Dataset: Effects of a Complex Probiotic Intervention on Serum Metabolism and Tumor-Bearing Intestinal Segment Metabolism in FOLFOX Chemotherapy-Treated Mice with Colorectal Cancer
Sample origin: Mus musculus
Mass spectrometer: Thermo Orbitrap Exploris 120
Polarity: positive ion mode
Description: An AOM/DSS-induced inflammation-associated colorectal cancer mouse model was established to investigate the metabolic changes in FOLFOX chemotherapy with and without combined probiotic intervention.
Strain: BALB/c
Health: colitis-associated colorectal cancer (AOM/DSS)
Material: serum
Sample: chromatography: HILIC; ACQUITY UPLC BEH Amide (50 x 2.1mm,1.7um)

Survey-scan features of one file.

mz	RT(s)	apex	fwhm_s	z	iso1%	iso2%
344.243	130	1.7e5	3	-	-	-
111.092	130	1.6e5	33	-	-	-
299.118	130	1.3e5	4	-	-	-
738.448	130	1.1e5	9	2	69	-
101.107	130	9.4e4	15	-	-	-
532.337	130	7.0e4	4	-	-	-
346.166	130	6.5e4	4	-	-	-
160.133	130	1.6e6	4	1	8	-
536.335	130	1.1e6	6	1	31	-
526.351	130	3.9e5	3	-	-	-
273.048	130	2.7e5	4	-	-	-
274.201	130	1.9e5	5	-	-	-
216.113	130	1.7e5	4	-	-	-
257.074	130	1.6e5	4	-	-	-
199.087	130	1.5e5	4	-	-	-
760.462	130	8.7e4	10	2	84	-
600.330	130	7.4e4	3	-	-	-
200.997	130	5.1e4	6	-	-	-
360.274	131	8.8e5	3	1	21	-
333.171	131	8.5e5	4	1	21	-
316.144	131	7.1e5	4	1	23	-
358.259	131	7.0e5	4	-	-	-
189.113	131	1.8e5	9	-	-	-
203.022	131	7.4e4	4	-	-	-
284.186	131	6.7e4	4	-	-	-
187.087	131	6.5e4	7	-	-	-
150.064	132	5.2e5	28	-	-	-
550.291	132	2.9e5	4	-	-	-
99.092	132	2.1e5	11	-	-	-
259.115	132	9.3e4	4	-	-	-
426.321	132	8.7e4	4	-	-	-
224.074	132	8.4e4	4	-	-	-
237.133	132	5.7e4	4	-	-	-
534.318	133	6.0e5	4	-	-	-
538.350	133	5.4e5	4	1	26	-
372.274	133	1.1e5	3	-	-	-
642.154	133	5.4e4	4	-	-	-
363.145	133	4.6e4	10	-	-	-
498.319	133	9.0e5	3	-	-	-
218.129	133	4.1e5	3	-	-	-
166.038	133	1.9e5	23	-	-	-
139.048	133	1.3e5	20	-	-	-
113.107	133	5.9e4	28	-	-	-
588.293	133	5.1e4	9	-	-	-
146.027	134	2.1e6	4	1	6	4
185.071	134	6.6e5	4	1	11	-
202.097	134	5.6e5	4	1	12	-
576.330	134	2.3e5	4	1	31	-
376.142	134	2.2e5	5	-	-	-
180.102	134	1.2e5	17	-	-	-
204.077	134	1.1e5	31	-	-	-
509.203	134	1.0e5	5	-	-	-
140.082	134	9.1e4	31	-	-	-
113.046	134	8.1e4	20	-	-	-
100.022	134	7.6e4	4	-	-	-
121.032	134	7.2e4	7	-	-	-
782.475	134	6.6e4	10	2	83	-
361.129	134	4.8e4	15	-	-	-
123.092	134	4.7e4	29	-	-	-
429.210	134	4.7e4	16	-	-	-
112.050	135	9.6e5	4	1	11	-
205.097	135	7.9e5	3	-	-	-
174.079	135	1.4e5	21	-	-	-
238.053	135	1.3e5	3	-	-	-
340.137	135	1.1e5	3	-	-	-
250.147	135	6.7e4	4	-	-	-
88.112	135	6.1e4	23	-	-	-
117.066	135	5.0e4	22	-	-	-
130.097	136	6.6e5	14	1	7	-
131.081	136	6.3e5	32	1	6	-
330.227	136	5.0e5	4	1	17	-
255.080	136	3.6e5	3	-	-	-
97.040	136	3.5e5	24	-	-	-
360.275	136	2.8e5	3	-	-	-
81.045	136	2.5e5	33	-	-	-
195.113	136	8.0e4	6	-	-	-
85.028	136	7.8e4	13	-	-	-
170.129	136	6.9e4	12	-	-	-
542.338	136	5.3e4	4	3	115	-
112.051	136	2.7e6	3	1	4	-
244.093	136	2.5e6	4	1	9	-
108.056	136	2.2e6	11	1	6	-
487.178	136	1.8e6	3	-	-	-
282.049	136	1.0e6	4	1	9	6
266.075	136	1.0e6	4	1	10	-
125.071	136	8.5e5	33	-	-	-
552.330	136	1.9e5	4	-	-	-
538.387	136	1.6e5	3	-	-	-
155.118	136	1.6e5	33	-	-	-
272.186	136	1.2e5	6	-	-	-
114.128	136	9.9e4	5	-	-	-
213.123	136	7.0e4	5	-	-	-
557.011	136	6.6e4	6	3	111	-
527.661	136	6.6e4	6	-	-	-
233.128	136	6.4e4	6	-	-	-
367.026	136	6.3e4	3	-	-	-
194.037	137	2.7e6	3	1	10	33
211.063	137	1.0e6	3	-	-	-
144.066	137	6.5e5	5	1	7	-
213.060	137	3.2e5	3	-	-	-
220.137	137	3.1e5	3	-	-	-
206.117	137	1.5e5	4	-	-	-
267.059	137	1.2e5	4	-	-	-
174.149	137	6.6e4	3	-	-	-
571.687	137	5.0e4	5	3	100	-
804.487	137	4.8e4	9	2	89	-
332.243	138	1.0e6	2	-	-	-
402.285	138	9.0e5	3	-	-	-
400.269	138	4.7e5	4	1	20	-
365.161	138	3.2e5	3	-	-	-
152.071	138	2.0e5	21	-	-	-
510.355	139	1.8e5	3	-	-	-
150.077	139	1.3e5	5	-	-	-
328.212	139	7.2e4	6	-	-	-
826.501	139	5.1e4	6	-	-	-
175.063	139	7.6e5	3	-	-	-
294.170	139	1.1e5	2	-	-	-
285.131	139	1.0e5	3	-	-	-
258.170	140	3.7e5	8	-	-	-
236.164	140	3.1e5	4	-	-	-
258.108	140	2.6e5	4	-	-	-
143.081	140	2.1e5	33	-	-	-
398.254	140	1.6e5	4	-	-	-
102.066	140	1.4e5	16	-	-	-
70.029	141	4.0e5	29	-	-	-
87.092	141	3.2e5	13	-	-	-
151.087	141	1.6e5	14	-	-	-
292.949	141	1.2e5	3	-	-	-
359.150	141	9.4e4	5	-	-	-
119.064	141	9.1e4	11	-	-	-
250.038	141	9.1e4	3	-	-	-
216.077	141	8.4e4	18	-	-	-
276.975	141	8.2e4	3	-	-	-
164.082	141	7.8e4	29	-	-	-
129.102	142	4.8e5	3	-	-	-
347.150	142	2.3e5	3	-	-	-
87.055	142	2.2e5	33	-	-	-
304.177	142	2.0e5	2	-	-	-
181.109	142	1.2e5	33	-	-	-
108.048	142	1.1e5	3	-	-	-
235.108	142	7.7e4	3	-	-	-
197.128	142	5.4e4	18	-	-	-
130.098	142	8.9e5	4	-	-	-
316.212	142	2.9e5	5	-	-	-
234.069	142	2.0e5	2	-	-	-
203.093	142	9.5e4	19	-	-	-
139.098	142	9.3e4	5	-	-	-
260.053	142	9.0e4	8	-	-	-
204.087	142	8.5e4	12	-	-	-
176.082	142	8.5e4	15	-	-	-
174.112	142	6.8e4	5	-	-	-
156.102	142	5.8e4	7	-	-	-
248.103	143	2.5e5	8	-	-	-
448.209	143	2.2e5	3	-	-	-
112.087	143	2.0e5	14	-	-	-
688.346	143	1.3e5	3	-	-	-
360.145	143	7.4e4	7	-	-	-
126.103	143	5.0e4	23	-	-	-
280.154	144	1.5e6	3	-	-	-
664.346	144	2.1e5	4	-	-	-
99.092	144	2.0e5	15	-	-	-
120.056	144	2.0e5	31	-	-	-
244.079	144	1.8e5	7	-	-	-
644.377	144	1.1e5	5	-	-	-
239.149	144	4.9e4	38	-	-	-
133.076	144	4.8e4	24	-	-	-
188.092	144	4.7e4	4	-	-	-
176.147	145	2.9e5	4	-	-	-
332.243	145	1.7e5	3	-	-	-
366.227	145	1.3e5	4	-	-	-
642.360	145	1.0e5	2	-	-	-
227.162	145	5.7e4	40	-	-	-
145.052	145	5.2e4	3	-	-	-
172.063	145	1.9e6	4	-	-	-
191.095	145	6.8e5	4	-	-	-
155.060	145	5.0e5	4	-	-	-
640.343	145	2.5e5	5	1	37	-
146.060	145	2.0e5	6	-	-	-
156.068	145	1.9e5	4	-	-	-
245.099	145	1.5e5	4	-	-	-
161.071	145	1.5e5	13	-	-	-
118.065	145	6.8e4	5	-	-	-
223.118	145	6.7e4	4	-	-	-
585.476	145	4.6e4	15	-	-	-
782.569	146	4.4e5	3	-	-	-
806.569	146	3.1e5	3	1	53	-
174.068	146	2.7e5	4	-	-	-
330.227	146	2.4e5	3	-	-	-
144.113	146	2.2e5	15	-	-	-
326.146	146	1.7e5	3	-	-	-
158.154	146	1.7e5	19	-	-	-
616.346	146	1.3e5	2	-	-	-
388.215	146	1.3e5	3	-	-	-
171.055	146	1.2e5	5	-	-	-
187.098	146	6.2e4	16	-	-	-
142.976	146	5.1e4	9	-	-	-
131.060	146	5.0e4	3	-	-	-
268.152	146	4.8e4	3	-	-	-
108.056	147	1.6e6	4	-	-	-
374.253	147	1.3e6	4	1	21	-
